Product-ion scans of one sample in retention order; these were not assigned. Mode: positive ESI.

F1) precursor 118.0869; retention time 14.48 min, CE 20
(118.0952,13%)
(118.0843,100%)

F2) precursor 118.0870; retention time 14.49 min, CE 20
(118.0966,72%)
(118.0859,100%)
(118.0779,84%)

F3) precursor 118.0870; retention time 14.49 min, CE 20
(118.0863,100%)

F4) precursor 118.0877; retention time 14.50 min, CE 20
(118.0875,100%)

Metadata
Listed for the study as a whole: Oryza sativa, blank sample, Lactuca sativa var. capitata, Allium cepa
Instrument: Waters Xevo G2 Q-Tof
Run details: tissue: fruit storage parenchyma(fruit flesh); organism: Cucurbita pepo var. melopepo
Dataset: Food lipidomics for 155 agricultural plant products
